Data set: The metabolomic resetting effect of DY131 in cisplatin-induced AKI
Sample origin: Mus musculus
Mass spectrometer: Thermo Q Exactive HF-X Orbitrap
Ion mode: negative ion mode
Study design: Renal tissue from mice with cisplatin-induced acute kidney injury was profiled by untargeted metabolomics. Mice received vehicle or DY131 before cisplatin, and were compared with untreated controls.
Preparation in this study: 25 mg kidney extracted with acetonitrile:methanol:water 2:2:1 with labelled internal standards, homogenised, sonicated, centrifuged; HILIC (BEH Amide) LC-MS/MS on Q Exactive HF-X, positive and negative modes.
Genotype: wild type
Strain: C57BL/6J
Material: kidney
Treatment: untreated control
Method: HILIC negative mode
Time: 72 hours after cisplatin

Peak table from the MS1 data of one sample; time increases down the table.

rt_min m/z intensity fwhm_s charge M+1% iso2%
8.40 370.967 9.2e4 4 - - -
8.40 248.956 1.7e4 8 - - -
8.41 86.023 1.8e4 25 - - -
8.41 208.001 1.6e4 23 - - -
8.43 202.025 9.4e3 6 - - -
8.44 576.025 6.9e4 4 - - -
8.44 264.952 5.9e4 5 - - -
8.44 310.520 5.1e4 6 - - -
8.44 442.051 4.4e4 6 - - -
8.44 226.995 4.3e4 7 - - -
8.44 352.968 4.2e4 4 - - -
8.44 158.909 2.2e4 6 - - -
8.44 123.055 1.8e4 10 - - -
8.44 270.002 1.7e4 5 - - -
8.46 259.022 2.0e5 4 - - -
8.46 547.999 1.5e5 4 - - -
8.46 273.495 1.2e5 4 - - -
8.46 505.989 6.0e4 7 - - -
8.46 594.038 5.5e4 4 - - -
8.46 282.501 3.4e4 6 - - -
8.46 282.251 1.8e4 8 - - -
8.46 226.011 1.6e4 5 - - -
8.48 408.957 6.3e4 3 - - -
8.48 312.918 5.4e4 13 - - -
8.48 160.039 1.6e4 42 - - -
8.49 269.212 1.7e4 37 - - -
8.49 172.097 1.4e4 7 - - -
8.51 301.965 2.7e4 7 - - -
8.51 268.972 2.5e4 14 - - -
8.51 423.029 2.0e4 4 - - -
8.51 274.140 1.7e4 5 - - -
8.51 169.086 1.3e4 8 - - -
8.52 353.002 1.5e5 4 - - -
8.52 263.041 7.2e4 6 - - -
8.52 245.086 3.1e4 8 - - -
8.52 118.040 3.0e4 18 - - -
8.52 483.125 2.9e4 4 - - -
8.54 377.013 1.4e5 4 - - -
8.54 339.036 5.8e4 9 - - -
8.54 742.066 4.2e4 4 - - -
8.55 230.529 8.2e4 4 - - -
8.55 462.065 8.0e4 4 - - -
8.55 361.018 3.2e4 15 - - -
8.57 134.893 2.2e4 24 - - -
8.57 202.025 1.4e4 13 - - -
8.58 455.995 2.9e4 9 - - -
8.58 158.924 2.0e4 9 - - -
8.58 410.083 1.6e4 7 - - -
8.60 392.071 1.1e5 5 1 13 -
8.60 159.065 3.1e4 123 - - -
8.62 212.980 2.6e4 10 - - -
8.62 276.951 1.6e4 19 - - -
8.63 239.016 2.7e4 10 - - -
8.63 186.112 1.9e4 14 - - -
8.63 282.975 1.3e4 7 - - -
8.65 319.993 2.1e4 25 - - -
8.65 308.854 1.1e4 15 - - -
8.66 218.006 2.2e4 20 - - -
8.68 214.941 1.4e4 15 - - -
8.70 75.007 1.5e5 265 - - -
8.70 158.909 2.0e4 6 - - -
8.71 334.879 2.3e4 25 - - -
8.71 356.861 1.8e4 30 - - -
8.71 199.133 1.6e4 39 - - -
8.73 196.894 1.6e5 24 - - -
8.73 186.964 1.0e5 53 - - -
8.73 91.028 2.5e4 18 - - -
8.73 429.018 2.2e4 7 - - -
8.73 220.938 1.6e4 12 - - -
8.74 330.996 5.7e4 58 - - -
8.74 236.902 5.4e4 30 - - -
8.74 197.894 1.9e4 25 - - -
8.76 254.913 1.3e5 41 - - -
8.76 314.880 5.7e4 35 - - -
8.76 145.049 3.6e4 52 - - -
8.76 239.077 2.6e4 15 - - -
8.76 269.942 1.8e4 22 - - -
8.76 104.034 1.6e4 19 - - -
8.78 127.896 1.3e4 11 - - -
8.79 210.972 5.7e4 44 - - -
8.79 289.949 4.8e4 17 - - -
8.79 274.872 4.1e4 22 - - -
8.79 242.062 2.4e4 17 - - -
8.79 225.149 1.8e4 12 - - -
8.79 348.915 1.8e4 10 - - -
8.79 352.849 1.5e4 14 - - -
8.81 228.920 1.4e5 41 - - -
8.81 287.953 7.3e4 62 - - -
8.81 270.938 5.5e4 38 - - -
8.81 329.999 1.6e4 22 - - -
8.82 310.854 1.8e4 37 - - -
8.82 276.894 1.8e4 8 - - -
8.85 123.055 2.0e4 25 - - -
8.87 366.927 4.6e4 47 1 25 -
8.87 336.887 2.6e4 19 - - -
8.87 365.930 1.4e4 34 - - -
8.90 108.044 1.7e4 16 - - -
8.92 112.998 8.8e4 160 - - -
8.92 239.016 2.6e4 10 - - -
8.92 195.050 2.1e4 10 - - -
8.92 296.869 1.4e4 20 - - -
8.93 176.034 2.9e4 22 - - -
8.93 169.086 1.3e4 13 - - -
8.95 282.975 1.8e4 9 - - -
8.97 99.007 4.3e4 6 - - -
8.98 186.112 1.8e4 15 - - -
9.03 290.946 2.2e4 43 - - -
9.08 182.996 1.7e4 44 - - -
9.09 352.849 1.6e4 15 - - -
9.12 132.029 3.8e4 98 - - -
9.12 177.039 3.2e4 27 - - -
9.12 310.855 2.6e4 30 - - -
9.12 311.856 1.6e4 32 - - -
9.14 221.066 4.5e4 180 - - -
9.14 305.000 1.8e4 14 - - -
9.14 372.970 1.5e4 28 - - -
9.15 168.980 1.4e4 25 - - -
9.15 390.868 1.4e4 9 - - -
9.15 306.171 1.1e4 9 - - -
9.17 100.003 3.7e4 84 - - -
9.17 306.857 2.3e4 100 - - -
9.17 207.050 1.5e4 17 - - -
9.19 117.927 2.1e4 8 - - -
9.19 172.097 1.5e4 9 - - -
9.20 173.081 3.8e4 56 - - -
9.20 239.016 2.7e4 15 - - -
9.20 308.855 1.5e4 30 - - -
9.23 186.112 1.5e4 5 - - -
9.23 269.212 1.4e4 36 - - -
9.23 76.969 1.1e4 10 - - -
9.25 84.950 4.6e4 11 - - -
9.27 92.024 2.3e4 6 - - -
9.27 258.949 2.2e4 60 - - -
9.27 182.996 1.6e4 16 - - -
9.28 253.923 2.7e4 32 - - -
9.28 212.092 1.0e4 9 - - -
9.30 310.173 1.3e4 5 - - -
9.31 313.004 1.4e4 6 - - -
9.31 298.931 8.8e3 7 - - -
9.33 160.039 1.7e4 11 - - -
9.35 239.077 2.4e4 12 - - -
9.35 86.024 1.9e4 11 - - -
9.35 240.870 1.2e4 11 - - -
9.36 126.902 2.5e4 11 - - -
9.38 309.856 2.6e4 34 - - -
9.38 237.870 1.1e4 5 - - -
9.39 246.950 3.7e4 68 - - -
9.39 298.156 1.9e4 18 - - -
9.39 160.060 1.3e4 4 - - -
9.41 203.022 1.9e4 66 - - -
9.41 249.153 1.9e4 20 - - -
9.41 170.081 1.4e4 9 - - -
9.43 112.039 8.8e4 18 - - -
9.43 192.022 5.4e4 56 - - -
9.44 312.890 6.0e4 62 - - -
9.44 195.050 3.0e4 64 - - -
9.44 294.993 2.8e4 48 - - -
9.47 172.097 2.4e4 36 - - -
9.47 294.880 2.0e4 40 - - -
9.49 103.039 1.8e5 188 - - -
9.49 153.029 1.8e4 48 - - -
9.49 169.086 1.4e4 9 - - -
9.49 160.039 1.4e4 4 - - -
9.49 310.174 1.3e4 8 - - -
9.51 99.007 5.0e4 40 - - -
9.51 76.969 1.3e4 23 - - -
9.52 190.017 3.1e4 73 - - -
9.52 274.989 2.9e4 47 - - -
9.54 186.112 1.5e4 12 - - -
9.55 239.016 3.1e4 37 - - -
9.55 348.912 2.3e4 35 - - -
9.57 209.045 1.9e4 20 - - -
9.57 149.008 1.8e4 11 - - -
9.57 273.883 1.8e4 29 - - -
9.59 115.039 1.3e5 170 - - -
9.59 247.989 2.9e4 51 - - -
9.60 278.000 1.9e4 69 - - -
9.60 372.971 1.7e4 24 - - -
9.60 235.181 1.5e4 13 - - -
9.62 158.910 2.5e4 17 - - -
9.62 202.025 1.9e4 48 - - -
9.62 244.960 1.8e4 46 - - -
9.63 212.092 1.1e4 13 - - -
9.65 236.952 4.2e4 76 - - -
9.65 225.149 1.8e4 13 - - -
9.65 184.937 1.7e4 19 - - -
9.65 278.176 1.6e4 13 - - -
9.67 117.927 2.7e4 37 - - -
9.68 283.130 1.6e4 39 - - -
9.71 116.070 9.4e4 97 - - -
9.71 138.969 2.0e4 19 - - -
9.75 186.040 1.6e4 21 - - -
9.76 135.944 1.9e5 15 - - -
9.76 262.953 1.3e5 66 - - -
9.76 263.952 1.7e4 13 - - -
9.76 306.171 1.7e4 17 - - -
9.78 112.039 9.1e4 31 - - -
9.78 328.185 1.7e4 36 - - -
9.80 137.023 4.4e4 37 - - -
9.80 177.039 3.2e4 54 - - -
